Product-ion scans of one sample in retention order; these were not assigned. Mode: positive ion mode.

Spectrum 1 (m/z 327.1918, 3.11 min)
70.0336 [19%], 96.0537 [5%], 112.0600 [5%], 121.0521 [4%], 124.0508 [8%], 127.0259 [5%], 148.0523 [7%], 149.0500 [9%], 149.0850 [5%], 150.0699 [12%], 154.0641 [9%], 156.0800 [89%], 157.0833 [6%], 162.1061 [5%], 164.0609 [13%], 164.1227 [7%], 166.0752 [10%], 174.1071 [7%], 179.0613 [4%], 181.0776 [10%], 182.0969 [4%], 190.1039 [9%], 191.1355 [18%], 192.0834 [6%], 192.1200 [18%], 196.0893 [98%], 197.0920 [8%], 198.1051 [100%], 199.1087 [7%], 214.0693 [4%], 232.1272 [4%], 234.1444 [7%], 236.1126 [6%], 251.1731 [4%], 268.1401 [9%], 295.1640 [4%]

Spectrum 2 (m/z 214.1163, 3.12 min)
70.0336 [2%], 91.0253 [3%], 103.0262 [2%], 105.0425 [2%], 108.0175 [3%], 115.0285 [3%], 117.0434 [2%], 128.0382 [4%], 129.0438 [3%], 130.0402 [2%], 132.0566 [1%], 141.0463 [2%], 142.0452 [1%], 143.0500 [8%], 144.0571 [8%], 145.0573 [2%], 145.0777 [1%], 153.0476 [11%], 154.0522 [3%], 155.0395 [2%], 155.0632 [12%], 156.0611 [4%], 157.0668 [5%], 166.0285 [12%], 167.0518 [1%], 168.0589 [3%], 169.0596 [1%], 170.0754 [7%], 172.0663 [8%], 172.0912 [8%], 180.0607 [11%], 180.1292 [3%], 182.0646 [4%], 197.0889 [64%], 198.0922 [7%], 214.1167 [100%]

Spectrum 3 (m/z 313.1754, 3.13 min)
70.0332 [1%], 105.0429 [1%], 120.0547 [1%], 136.0526 [1%], 154.0433 [3%], 156.0797 [2%], 168.0807 [1%], 170.0756 [4%], 172.0540 [2%], 182.0423 [1%], 196.0898 [2%], 197.1098 [2%], 198.1065 [1%], 214.0693 [100%], 215.0723 [16%], 251.0700 [1%], 311.1840 [5%]

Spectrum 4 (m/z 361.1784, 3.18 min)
70.0333 [28%], 84.9993 [14%], 86.0664 [8%], 105.0418 [9%], 110.0435 [6%], 112.0615 [15%], 120.0547 [9%], 122.0710 [16%], 130.0254 [33%], 137.0830 [45%], 154.0645 [8%], 156.0794 [53%], 160.0898 [6%], 164.0607 [11%], 166.0759 [9%], 181.0783 [7%], 182.0987 [6%], 183.0721 [9%], 184.0556 [13%], 185.0579 [8%], 196.0892 [100%], 197.0910 [9%], 198.1055 [85%], 199.1075 [14%], 202.1163 [7%], 216.1336 [7%], 225.1226 [26%], 226.1055 [30%], 227.1059 [10%], 228.1035 [19%], 232.0961 [84%], 233.1014 [19%], 318.2430 [8%], 329.1475 [8%], 347.1136 [8%], 359.1855 [11%]

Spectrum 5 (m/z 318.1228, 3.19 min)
89.0125 [4%], 91.0258 [4%], 108.0540 [27%], 122.0355 [4%], 134.0354 [6%], 136.0520 [49%], 137.0561 [5%], 152.0483 [10%], 156.0434 [7%], 162.0328 [5%], 167.0620 [4%], 180.0453 [14%], 181.0521 [7%], 182.0636 [6%], 184.0926 [8%], 194.0775 [23%], 195.0790 [6%], 198.0578 [12%], 211.0593 [4%], 212.0889 [12%], 226.1061 [5%], 230.1008 [6%], 236.0916 [11%], 238.1062 [5%], 239.0759 [5%], 240.0875 [12%], 254.1046 [6%], 255.1343 [16%], 256.0819 [12%], 257.0863 [5%], 258.0989 [13%], 272.1624 [5%], 282.0996 [48%], 283.1039 [6%], 300.1114 [100%], 301.1150 [14%]

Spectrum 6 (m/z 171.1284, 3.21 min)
70.0343 [2%], 72.0130 [100%], 73.0171 [3%], 83.0557 [25%], 84.0510 [2%], 89.0414 [12%], 91.0246 [4%], 104.0232 [3%], 115.0293 [5%], 116.0346 [2%], 119.0596 [3%], 127.0316 [2%], 128.0367 [7%], 129.0195 [2%], 129.0466 [7%], 130.0401 [2%], 131.0606 [5%], 141.0435 [4%], 142.0518 [3%], 143.0616 [16%], 144.0575 [2%], 145.0801 [4%], 156.0698 [3%], 157.0755 [3%], 158.0873 [4%], 169.0549 [5%], 171.1279 [27%]

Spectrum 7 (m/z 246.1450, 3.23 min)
70.0334 [34%], 71.0370 [2%], 91.0256 [2%], 95.0321 [2%], 103.0266 [6%], 128.0250 [6%], 129.0453 [1%], 130.0410 [2%], 144.0569 [3%], 145.0532 [19%], 146.0390 [2%], 146.0515 [2%], 155.0644 [4%], 158.0746 [1%], 160.0910 [2%], 170.0759 [2%], 172.0918 [13%], 173.0939 [1%], 185.0874 [3%], 197.0886 [2%], 214.1168 [100%], 215.1200 [12%], 217.0804 [1%], 246.1449 [19%]

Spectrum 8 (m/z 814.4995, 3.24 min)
84.9995 [1%], 95.0576 [1%], 103.0117 [3%], 107.0587 [3%], 109.0746 [1%], 111.0540 [1%], 113.0705 [1%], 121.0749 [1%], 127.0146 [5%], 145.0267 [20%], 146.0315 [1%], 159.0958 [1%], 161.1121 [2%], 163.0389 [35%], 164.0424 [3%], 191.1612 [2%], 201.1459 [16%], 202.1496 [3%], 219.1578 [79%], 220.1611 [14%], 221.1653 [1%], 363.2071 [1%], 381.2197 [48%], 382.2228 [11%], 383.2245 [2%], 416.2582 [6%], 417.2629 [1%], 419.1979 [4%], 421.2140 [100%], 422.2187 [10%]

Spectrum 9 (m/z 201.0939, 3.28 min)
67.0225 [15%], 71.0165 [7%], 77.0083 [4%], 79.0235 [3%], 81.0399 [6%], 91.0256 [36%], 92.0298 [2%], 93.0413 [24%], 94.0458 [2%], 95.0198 [5%], 95.0569 [100%], 96.0618 [5%], 99.0154 [2%], 105.0178 [2%], 105.0433 [5%], 109.0745 [21%], 115.0285 [3%], 117.0434 [4%], 119.0595 [17%], 121.0760 [2%], 128.0367 [3%], 129.0445 [3%], 130.0507 [2%], 131.0602 [4%], 137.0730 [11%], 141.0502 [2%], 142.0541 [3%], 143.0578 [2%], 145.0782 [5%], 157.0573 [2%], 157.0777 [3%], 158.0779 [4%], 158.0914 [4%], 159.0794 [2%], 184.0937 [6%], 185.0981 [2%]

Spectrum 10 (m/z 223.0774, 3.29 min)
91.0264 [10%], 93.0409 [13%], 95.0209 [9%], 105.0429 [21%], 106.0412 [13%], 109.0013 [9%], 109.0443 [12%], 117.0343 [10%], 119.0362 [8%], 120.0200 [15%], 120.0562 [8%], 121.0561 [10%], 133.0759 [12%], 135.0681 [12%], 137.0443 [10%], 151.0390 [11%], 151.1005 [81%], 152.1004 [16%], 156.0580 [46%], 162.0328 [22%], 162.0698 [13%], 163.1031 [23%], 164.0505 [24%], 164.9996 [10%], 167.0463 [8%], 168.0578 [8%], 181.0539 [30%], 190.0666 [11%], 191.0976 [9%], 191.1325 [9%], 192.0475 [17%], 195.0724 [21%], 204.0823 [11%], 207.0148 [10%], 221.0834 [8%], 221.1856 [100%]

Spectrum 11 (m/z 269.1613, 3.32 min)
89.0122 [9%], 93.0404 [5%], 105.0428 [6%], 107.0585 [10%], 108.0178 [12%], 120.0551 [5%], 121.0754 [7%], 122.0356 [7%], 123.0579 [6%], 130.0420 [4%], 131.0616 [5%], 133.0769 [7%], 134.0358 [4%], 136.0403 [4%], 137.0710 [5%], 138.0309 [7%], 147.0944 [8%], 149.1085 [4%], 150.0324 [11%], 151.0882 [8%], 153.1157 [6%], 166.0282 [11%], 176.0513 [7%], 177.0725 [5%], 178.0305 [10%], 180.0460 [46%], 181.0489 [5%], 191.1242 [4%], 196.0421 [11%], 197.1102 [5%], 208.0795 [6%], 210.0604 [8%], 236.0755 [10%], 238.0557 [100%], 239.0645 [21%], 267.1930 [11%]

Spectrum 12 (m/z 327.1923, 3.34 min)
70.0334 [5%], 96.0521 [2%], 121.0512 [2%], 122.0351 [2%], 124.0499 [3%], 139.0531 [2%], 149.0493 [3%], 149.0848 [8%], 150.0686 [9%], 154.0456 [2%], 154.1003 [2%], 156.0804 [23%], 157.0842 [2%], 164.0600 [3%], 166.0755 [4%], 170.0762 [5%], 172.0548 [2%], 181.0769 [3%], 182.0974 [2%], 190.1035 [2%], 191.1361 [4%], 192.1193 [13%], 196.0894 [23%], 197.0918 [2%], 198.1055 [35%], 199.1097 [2%], 208.1136 [1%], 209.1488 [1%], 214.0694 [100%], 215.0730 [17%], 234.1435 [3%], 236.1126 [3%], 268.1408 [2%], 283.2005 [2%], 299.0894 [3%], 325.1481 [2%]

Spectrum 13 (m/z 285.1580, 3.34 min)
70.0335 [2%], 87.0146 [4%], 95.0575 [2%], 108.0179 [3%], 124.0616 [4%], 130.0408 [2%], 133.9991 [4%], 141.0471 [2%], 166.0290 [22%], 167.0342 [3%], 168.0598 [27%], 169.0676 [52%], 170.0754 [100%], 171.0790 [15%], 180.0469 [2%], 182.0771 [16%], 183.0829 [3%], 184.0670 [2%], 194.0771 [5%], 195.0859 [3%], 196.0936 [6%], 197.0988 [2%], 198.0852 [2%], 209.0999 [2%], 210.1087 [2%], 224.1270 [4%], 238.0560 [9%], 238.1434 [52%], 239.1470 [12%], 248.1281 [5%], 252.0718 [19%], 253.0760 [3%], 253.1309 [3%], 266.1406 [99%], 267.1439 [25%], 285.1555 [27%]

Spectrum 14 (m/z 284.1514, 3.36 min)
87.0145 [5%], 93.0414 [3%], 95.0570 [6%], 103.0264 [2%], 105.0414 [3%], 108.0173 [3%], 120.0547 [3%], 133.0766 [2%], 134.0007 [3%], 136.0895 [2%], 151.0523 [2%], 166.0287 [22%], 168.0599 [25%], 169.0677 [61%], 170.0757 [68%], 171.0788 [7%], 173.1122 [2%], 180.0814 [3%], 182.0768 [17%], 183.0823 [4%], 194.0796 [4%], 195.0480 [3%], 195.0852 [4%], 196.0931 [6%], 208.0927 [3%], 209.1024 [3%], 210.1120 [4%], 224.1247 [3%], 237.0968 [2%], 238.1438 [57%], 239.1478 [7%], 248.1287 [5%], 252.0717 [17%], 266.1405 [100%], 267.1437 [12%], 284.1518 [66%]

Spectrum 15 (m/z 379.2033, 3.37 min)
79.0240 [8%], 81.0398 [8%], 93.0400 [11%], 95.0570 [30%], 99.0172 [10%], 103.0119 [18%], 105.0426 [61%], 107.0587 [42%], 109.0741 [19%], 111.0534 [21%], 119.0612 [17%], 121.0751 [11%], 123.0547 [15%], 125.0699 [11%], 127.0142 [19%], 130.0376 [8%], 131.0609 [17%], 133.0775 [19%], 136.0876 [17%], 143.0623 [11%], 145.0776 [36%], 147.0939 [15%], 157.0791 [9%], 159.0950 [31%], 161.1111 [41%], 173.1118 [18%], 174.1086 [13%], 189.1432 [12%], 199.1296 [11%], 201.1454 [100%], 202.1514 [8%], 215.1274 [10%], 217.1424 [16%], 219.1572 [42%], 252.0719 [8%], 305.1357 [11%]

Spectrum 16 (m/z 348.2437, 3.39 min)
81.0395 [2%], 95.0580 [3%], 97.0727 [2%], 105.0436 [2%], 107.0590 [5%], 109.0621 [13%], 110.0679 [5%], 120.0554 [2%], 121.0628 [2%], 133.0764 [1%], 136.0874 [3%], 144.0553 [1%], 147.0918 [2%], 156.0586 [2%], 166.0655 [4%], 167.0743 [3%], 174.0791 [2%], 174.1080 [3%], 178.1395 [31%], 179.1424 [4%], 222.1336 [2%], 223.1402 [19%], 224.1478 [100%], 225.1510 [12%], 226.1515 [2%], 237.0872 [2%], 244.0978 [7%], 286.1459 [4%], 286.2040 [2%], 287.1473 [1%], 302.2364 [3%], 330.2330 [2%], 346.1326 [2%], 346.1992 [6%], 346.2331 [3%], 348.2441 [48%]

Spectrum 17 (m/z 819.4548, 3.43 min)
163.0390 [2%], 185.0232 [5%], 201.1469 [1%], 219.1578 [2%], 220.1607 [2%], 221.1726 [1%], 381.2188 [1%], 382.2225 [1%], 417.1820 [2%], 418.1863 [2%], 419.1982 [15%], 420.2016 [4%], 421.2138 [100%], 422.2173 [24%], 423.2257 [9%], 424.2302 [2%]

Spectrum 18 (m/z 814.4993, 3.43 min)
95.0567 [3%], 103.0121 [2%], 107.0590 [2%], 109.0734 [2%], 127.0140 [3%], 145.0270 [11%], 161.1108 [1%], 163.0389 [19%], 164.0423 [2%], 185.0233 [2%], 186.0566 [1%], 201.1460 [12%], 202.1489 [1%], 217.1423 [9%], 218.1453 [2%], 219.1577 [36%], 220.1607 [6%], 221.1715 [2%], 233.1392 [1%], 235.1541 [1%], 363.2086 [9%], 364.2096 [2%], 381.2197 [25%], 382.2222 [7%], 396.2079 [1%], 397.2154 [1%], 415.1492 [3%], 416.1702 [1%], 416.2589 [5%], 417.1819 [17%], 418.1873 [4%], 419.1973 [40%], 420.2025 [7%], 421.2141 [100%], 422.2186 [10%], 423.2216 [2%]

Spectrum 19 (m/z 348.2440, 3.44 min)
79.0231 [2%], 94.0376 [1%], 95.0573 [2%], 107.0585 [4%], 108.0560 [1%], 109.0619 [22%], 110.0662 [2%], 121.0630 [4%], 122.0704 [2%], 136.0880 [1%], 167.0736 [9%], 178.1392 [24%], 179.1427 [3%], 222.1330 [2%], 223.1404 [16%], 224.1482 [100%], 225.1518 [13%], 226.1543 [1%], 330.2325 [3%], 348.2441 [45%]

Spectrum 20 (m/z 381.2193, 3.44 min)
93.0411 [16%], 95.0571 [40%], 103.0119 [40%], 105.0428 [44%], 107.0581 [68%], 109.0741 [100%], 111.0542 [26%], 119.0610 [33%], 121.0754 [32%], 123.0553 [43%], 127.0146 [74%], 131.0612 [21%], 133.0772 [38%], 143.0632 [18%], 145.0268 [19%], 145.0778 [46%], 157.0803 [20%], 159.0958 [59%], 161.1111 [37%], 170.0759 [23%], 172.0911 [17%], 173.1114 [37%], 175.1281 [24%], 189.1452 [26%], 198.0942 [48%], 199.1294 [28%], 201.1456 [90%], 217.1414 [41%], 219.1583 [70%], 294.1106 [23%], 298.1697 [31%], 336.1360 [67%], 347.1888 [40%], 351.1470 [21%], 353.1634 [23%], 379.2004 [19%]

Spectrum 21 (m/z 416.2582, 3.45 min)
93.0412 [5%], 95.0574 [20%], 103.0118 [13%], 105.0422 [12%], 107.0587 [27%], 109.0749 [18%], 111.0540 [10%], 119.0602 [17%], 121.0767 [9%], 123.0560 [9%], 127.0143 [25%], 133.0771 [11%], 137.0723 [5%], 143.0616 [7%], 145.0264 [15%], 145.0773 [14%], 147.0950 [7%], 157.0791 [14%], 159.0954 [22%], 161.0753 [5%], 161.1109 [19%], 163.0396 [6%], 171.0956 [7%], 173.1116 [10%], 175.1273 [17%], 185.0220 [10%], 189.1450 [26%], 199.1300 [44%], 200.1332 [6%], 201.1454 [29%], 202.1492 [6%], 217.1420 [100%], 218.1463 [9%], 219.1578 [25%], 235.1528 [16%], 371.1165 [16%]

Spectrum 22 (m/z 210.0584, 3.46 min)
79.0224 [2%], 81.0413 [2%], 94.0388 [3%], 95.0569 [2%], 96.0404 [5%], 99.0152 [2%], 105.0420 [3%], 106.0392 [2%], 107.0102 [15%], 107.0570 [2%], 108.0158 [2%], 110.0348 [2%], 118.0077 [2%], 119.0597 [3%], 120.0188 [4%], 120.0566 [2%], 121.0639 [4%], 122.0348 [6%], 122.0575 [2%], 135.0080 [56%], 136.0155 [3%], 136.0874 [9%], 139.0984 [21%], 140.0132 [2%], 150.0326 [100%], 151.0400 [7%], 152.0433 [2%], 156.0570 [2%], 163.0521 [2%], 163.0957 [2%], 168.0443 [7%], 178.0302 [55%], 179.0332 [5%], 180.0436 [3%], 189.0484 [2%], 210.0588 [42%]

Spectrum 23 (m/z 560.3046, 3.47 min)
93.0402 [3%], 95.0570 [7%], 103.0106 [4%], 105.0419 [6%], 107.0592 [10%], 109.0760 [4%], 119.0590 [7%], 123.0537 [3%], 127.0146 [7%], 131.0611 [4%], 143.0624 [4%], 145.0269 [9%], 145.0787 [12%], 147.0936 [4%], 157.0796 [8%], 159.0958 [10%], 161.1119 [6%], 163.0377 [5%], 171.0961 [8%], 173.1110 [7%], 185.0235 [10%], 189.1446 [9%], 190.1483 [3%], 199.1301 [36%], 200.1329 [6%], 201.1458 [100%], 202.1496 [20%], 217.1424 [70%], 218.1444 [10%], 219.1574 [16%], 220.1608 [4%], 235.1530 [8%], 361.1917 [3%], 363.2051 [5%], 379.2026 [4%], 401.1832 [5%]

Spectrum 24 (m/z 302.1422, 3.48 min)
79.0229 [9%], 83.0305 [22%], 91.0259 [7%], 93.0419 [6%], 103.0275 [28%], 105.0413 [11%], 107.0225 [21%], 119.0592 [7%], 130.0407 [7%], 131.0241 [15%], 131.0625 [5%], 133.0759 [6%], 137.0734 [5%], 145.0767 [5%], 146.0375 [5%], 153.1171 [84%], 154.0484 [6%], 154.1209 [8%], 176.0498 [5%], 180.0816 [9%], 180.1552 [6%], 204.0496 [5%], 210.1192 [11%], 212.0759 [7%], 231.0968 [73%], 232.0991 [13%], 242.1031 [13%], 243.0905 [9%], 244.0977 [31%], 254.0706 [6%], 255.1740 [5%], 258.1128 [6%], 284.1269 [6%], 300.1833 [8%], 300.2169 [16%], 302.1429 [100%]

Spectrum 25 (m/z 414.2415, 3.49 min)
93.0416 [23%], 95.0575 [67%], 103.0116 [58%], 105.0428 [59%], 107.0584 [49%], 109.0746 [31%], 111.0535 [28%], 119.0593 [49%], 121.0389 [24%], 121.0739 [14%], 127.0144 [90%], 131.0615 [17%], 133.0776 [27%], 143.0631 [19%], 145.0262 [45%], 145.0785 [41%], 147.0932 [19%], 157.0786 [29%], 159.0953 [52%], 161.1110 [30%], 173.1123 [34%], 175.1290 [16%], 187.1290 [86%], 189.1444 [46%], 199.1296 [66%], 201.1457 [37%], 215.1270 [14%], 217.1421 [100%], 218.1466 [19%], 219.1568 [43%], 233.1378 [40%], 235.1532 [27%], 298.1212 [18%], 379.1207 [15%], 380.1244 [30%], 412.2985 [17%]

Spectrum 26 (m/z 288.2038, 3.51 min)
84.0521 [3%], 84.9989 [100%], 86.0012 [3%], 89.0126 [6%], 105.0421 [5%], 107.0571 [4%], 109.0738 [3%], 111.0180 [3%], 119.0586 [6%], 121.0747 [3%], 127.0870 [3%], 129.0518 [3%], 131.0611 [5%], 133.0774 [5%], 135.0920 [5%], 139.0158 [5%], 144.0787 [10%], 145.0782 [5%], 147.0940 [4%], 149.0406 [2%], 152.0482 [3%], 154.0643 [2%], 159.0936 [2%], 173.1117 [3%], 174.1081 [2%], 175.1291 [4%], 176.1242 [2%], 187.1273 [4%], 208.0778 [3%], 212.0746 [17%], 228.0900 [2%], 229.1281 [11%], 244.0972 [3%], 254.0702 [8%], 286.1649 [3%], 288.2037 [10%]

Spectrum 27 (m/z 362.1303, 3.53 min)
79.0234 [10%], 84.9996 [7%], 95.0569 [8%], 103.0269 [45%], 104.0291 [6%], 105.0429 [35%], 107.0227 [38%], 107.0582 [8%], 109.0739 [4%], 119.0603 [10%], 121.0387 [4%], 127.0146 [13%], 131.0248 [27%], 131.0626 [6%], 145.0259 [6%], 145.0782 [5%], 149.0396 [7%], 157.0797 [4%], 158.0382 [5%], 159.0959 [8%], 173.1138 [5%], 176.0480 [5%], 201.0396 [5%], 201.1462 [14%], 202.0459 [15%], 203.0464 [5%], 214.0693 [100%], 215.0732 [16%], 220.0575 [6%], 230.0570 [6%], 244.0819 [5%], 282.1360 [6%], 342.1237 [5%], 347.1724 [5%], 360.2227 [5%], 362.1297 [56%]

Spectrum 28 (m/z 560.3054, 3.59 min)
93.0409 [4%], 95.0569 [12%], 103.0113 [12%], 105.0426 [22%], 107.0587 [8%], 109.0748 [4%], 111.0539 [9%], 119.0603 [5%], 121.0756 [3%], 127.0144 [12%], 133.0766 [3%], 143.0631 [3%], 145.0264 [20%], 145.0780 [10%], 157.0791 [7%], 159.0950 [17%], 161.1108 [8%], 163.0387 [15%], 163.1264 [5%], 173.1124 [7%], 185.0226 [17%], 189.1442 [8%], 199.1299 [40%], 200.1322 [7%], 201.1458 [100%], 202.1489 [20%], 217.1416 [71%], 218.1451 [11%], 219.1572 [23%], 220.1622 [4%], 235.1535 [10%], 237.1698 [8%], 361.1917 [4%], 379.2029 [4%], 401.1876 [13%], 403.2021 [5%]

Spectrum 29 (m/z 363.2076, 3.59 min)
70.0333 [10%], 84.9986 [2%], 95.0560 [4%], 105.0436 [4%], 107.0591 [4%], 112.0606 [27%], 113.0630 [2%], 119.0601 [2%], 127.0140 [2%], 130.0401 [3%], 130.0733 [3%], 131.0606 [2%], 133.0771 [2%], 136.0524 [3%], 145.0798 [3%], 149.0748 [2%], 156.0589 [2%], 157.0805 [3%], 159.0955 [3%], 172.0562 [2%], 173.1124 [2%], 198.1067 [2%], 199.1289 [3%], 201.1467 [7%], 218.0648 [2%], 230.0654 [2%], 232.1505 [1%], 239.1373 [2%], 245.0915 [3%], 248.0914 [4%], 249.0965 [2%], 274.1016 [2%], 302.2000 [4%], 344.2190 [2%], 361.1841 [4%], 361.2504 [100%]

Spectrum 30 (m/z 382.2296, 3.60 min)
79.0237 [2%], 81.0398 [1%], 91.0260 [1%], 95.0574 [3%], 97.0735 [1%], 105.0423 [2%], 107.0584 [5%], 108.0553 [2%], 109.0618 [17%], 110.0672 [2%], 120.0555 [4%], 121.0767 [1%], 145.0780 [1%], 148.0527 [2%], 159.0950 [1%], 166.0659 [6%], 175.1281 [1%], 201.1447 [2%], 212.1265 [27%], 213.1294 [5%], 219.1568 [1%], 240.1258 [1%], 256.1183 [1%], 257.1272 [18%], 258.1345 [100%], 259.1382 [20%], 260.1405 [2%], 298.1696 [1%], 364.2203 [2%], 382.2299 [47%]

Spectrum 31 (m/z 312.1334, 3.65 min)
108.0174 [10%], 109.0364 [11%], 119.0609 [10%], 138.0313 [34%], 140.0484 [15%], 150.0317 [15%], 150.0683 [10%], 152.0469 [10%], 152.0869 [11%], 156.0645 [10%], 164.0135 [23%], 166.0280 [18%], 168.0455 [17%], 178.0291 [17%], 182.0253 [40%], 182.0985 [10%], 190.0673 [17%], 196.0422 [57%], 200.0543 [12%], 214.0689 [17%], 220.0801 [33%], 222.0968 [20%], 224.0379 [10%], 232.0822 [14%], 238.0913 [13%], 250.0936 [22%], 250.1655 [12%], 252.1087 [33%], 253.1180 [11%], 256.0671 [100%], 264.1075 [9%], 266.1244 [24%], 280.1042 [54%], 281.1139 [28%], 282.1208 [14%], 296.0799 [16%]

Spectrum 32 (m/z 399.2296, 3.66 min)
93.0415 [4%], 95.0570 [4%], 103.0115 [4%], 105.0435 [4%], 107.0586 [4%], 109.0740 [3%], 111.0541 [3%], 119.0593 [6%], 121.0748 [3%], 127.0146 [5%], 131.0623 [3%], 133.0770 [5%], 145.0267 [2%], 145.0781 [14%], 146.0812 [3%], 147.0939 [4%], 159.0947 [19%], 160.0997 [3%], 161.1105 [4%], 168.0604 [3%], 173.1128 [7%], 175.1284 [2%], 189.1442 [8%], 199.1302 [4%], 201.1458 [100%], 202.1491 [17%], 217.1412 [5%], 219.1575 [24%], 220.1608 [3%], 266.1395 [8%], 282.1343 [3%], 284.1530 [31%], 285.1537 [5%], 380.2148 [10%], 381.2198 [2%], 399.2289 [27%]

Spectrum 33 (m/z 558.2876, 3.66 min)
95.0570 [21%], 103.0118 [8%], 105.0429 [13%], 107.0581 [12%], 109.0747 [6%], 111.0536 [12%], 121.0394 [38%], 127.0139 [11%], 145.0267 [14%], 145.0785 [11%], 147.0938 [5%], 159.0949 [12%], 163.0393 [8%], 185.0226 [9%], 187.1289 [100%], 188.1325 [13%], 197.1135 [7%], 199.1298 [15%], 201.1467 [11%], 215.1254 [24%], 216.1295 [5%], 217.1407 [29%], 218.1448 [7%], 219.1579 [12%], 221.1721 [9%], 233.1376 [73%], 234.1402 [10%], 275.1512 [19%], 315.1851 [13%], 341.1647 [18%], 359.1763 [7%], 377.1875 [39%], 378.1917 [9%], 399.1696 [8%], 401.1860 [6%], 499.2247 [9%]

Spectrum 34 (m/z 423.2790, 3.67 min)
81.0380 [3%], 83.0305 [5%], 84.0139 [5%], 95.0588 [4%], 101.0431 [4%], 102.0285 [4%], 105.0427 [4%], 107.0578 [4%], 119.0590 [2%], 121.0746 [2%], 123.0564 [3%], 129.0417 [8%], 130.0250 [27%], 139.0522 [4%], 145.0784 [3%], 146.0373 [2%], 147.0539 [12%], 147.0941 [5%], 156.0800 [4%], 159.0945 [3%], 161.1098 [3%], 185.0215 [15%], 214.0698 [10%], 241.0772 [2%], 259.1913 [3%], 277.2039 [10%], 278.2061 [3%], 359.2126 [14%], 360.2157 [3%], 361.1912 [3%], 376.2247 [3%], 403.2031 [5%], 403.2477 [3%], 420.2697 [2%], 421.2131 [100%], 423.2731 [4%]

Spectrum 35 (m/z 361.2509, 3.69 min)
70.0334 [11%], 84.9995 [2%], 91.0252 [1%], 96.9999 [1%], 103.0267 [1%], 105.0425 [1%], 107.0576 [1%], 112.0603 [22%], 113.0626 [1%], 120.0566 [1%], 121.0734 [1%], 127.0141 [1%], 130.0257 [2%], 130.0730 [1%], 131.0588 [1%], 136.0518 [1%], 137.0368 [1%], 145.0239 [1%], 145.0766 [1%], 156.0583 [1%], 159.0951 [1%], 163.1258 [1%], 170.0743 [1%], 176.0507 [1%], 198.0730 [4%], 201.1441 [1%], 214.0703 [1%], 230.0298 [1%], 248.0929 [1%], 268.0099 [1%], 302.1989 [2%], 310.0241 [1%], 314.0904 [1%], 327.1225 [1%], 359.1822 [1%], 361.2511 [100%]

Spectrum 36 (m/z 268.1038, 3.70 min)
77.0082 [4%], 95.0204 [10%], 105.0427 [9%], 106.0386 [5%], 120.0550 [15%], 122.0350 [8%], 130.0408 [5%], 134.0354 [15%], 136.0508 [9%], 137.0006 [4%], 138.0306 [7%], 139.0153 [16%], 148.0523 [23%], 149.0589 [4%], 150.0332 [4%], 154.0288 [4%], 154.0643 [12%], 155.0482 [6%], 164.0485 [7%], 166.0656 [15%], 167.0136 [45%], 168.0148 [4%], 168.0806 [4%], 169.0803 [4%], 176.0515 [25%], 177.0529 [4%], 178.0663 [16%], 180.0821 [15%], 182.0243 [6%], 197.0263 [5%], 204.0476 [34%], 208.0792 [32%], 236.0757 [100%], 237.0796 [8%], 238.0911 [8%], 268.1051 [4%]

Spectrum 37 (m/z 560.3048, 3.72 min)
91.0256 [1%], 93.0415 [2%], 95.0566 [5%], 103.0110 [3%], 105.0426 [41%], 106.0464 [5%], 107.0585 [6%], 109.0743 [5%], 119.0599 [6%], 120.0616 [1%], 121.0759 [2%], 123.0554 [1%], 127.0143 [5%], 131.0617 [5%], 133.0776 [2%], 145.0264 [9%], 145.0787 [12%], 146.0815 [1%], 159.0949 [9%], 160.0988 [1%], 163.0388 [5%], 173.1125 [9%], 174.1158 [1%], 185.0236 [2%], 199.1293 [1%], 201.1456 [100%], 202.1492 [18%], 217.1423 [2%], 219.1576 [10%], 220.1614 [2%], 237.1696 [2%], 267.1109 [1%], 363.2085 [3%], 385.1907 [2%], 485.2458 [1%], 503.2596 [3%]

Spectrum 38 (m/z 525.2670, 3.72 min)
91.0258 [3%], 93.0423 [4%], 95.0578 [9%], 96.0598 [2%], 103.0116 [8%], 105.0426 [35%], 106.0470 [4%], 107.0583 [8%], 109.0748 [6%], 112.0616 [2%], 119.0594 [12%], 120.0604 [2%], 121.0749 [5%], 127.0135 [8%], 131.0617 [10%], 133.0778 [3%], 145.0267 [7%], 145.0780 [24%], 146.0801 [5%], 147.0941 [2%], 159.0951 [21%], 160.0986 [4%], 163.0394 [3%], 173.1122 [14%], 174.1123 [2%], 199.1282 [2%], 201.1455 [100%], 202.1493 [19%], 206.0668 [2%], 219.1570 [9%], 236.1318 [2%], 363.2119 [2%], 510.3314 [2%], 522.3174 [3%], 523.2807 [3%], 523.3208 [3%]

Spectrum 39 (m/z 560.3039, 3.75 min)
95.0567 [6%], 103.0116 [8%], 105.0424 [24%], 107.0585 [18%], 111.0534 [16%], 119.0601 [8%], 121.0737 [8%], 123.0558 [6%], 127.0149 [17%], 133.0766 [11%], 145.0266 [20%], 147.0933 [5%], 159.0945 [10%], 163.0386 [12%], 173.1102 [6%], 185.0219 [11%], 189.1458 [19%], 199.1306 [20%], 201.1456 [43%], 202.1482 [6%], 217.1421 [100%], 218.1439 [15%], 219.1575 [14%], 235.1549 [11%], 236.1342 [15%], 307.1400 [11%], 308.1422 [5%], 339.1861 [5%], 361.1907 [4%], 390.2428 [10%], 401.1878 [21%], 426.2462 [5%], 444.2914 [10%], 494.3438 [6%], 512.3553 [11%], 558.3226 [6%]

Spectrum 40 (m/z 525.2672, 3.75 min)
84.9980 [3%], 86.0674 [4%], 93.0424 [3%], 95.0567 [5%], 103.0113 [11%], 105.0428 [10%], 107.0566 [6%], 109.0745 [5%], 119.0604 [7%], 121.0764 [4%], 127.0147 [8%], 128.0477 [3%], 133.0752 [3%], 135.0563 [3%], 135.0925 [4%], 143.0625 [5%], 145.0277 [5%], 145.0781 [4%], 147.0937 [4%], 157.0780 [9%], 159.0943 [7%], 163.0394 [4%], 171.0984 [4%], 189.1461 [9%], 199.1298 [34%], 200.1330 [8%], 201.1470 [7%], 217.1420 [100%], 218.1452 [16%], 219.1535 [4%], 235.1497 [4%], 307.1396 [8%], 510.3474 [3%], 522.2946 [4%], 523.2320 [4%], 523.2992 [6%]

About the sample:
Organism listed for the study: Several mushrooms species
Instrument: impact HD
Setting: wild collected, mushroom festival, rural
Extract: methanol
Material: mushroom fruiting body tissue
Title: Mount Pisgah Mushrooms 2019 Samples
Keywords: Mushrooms, Mount Pisgah
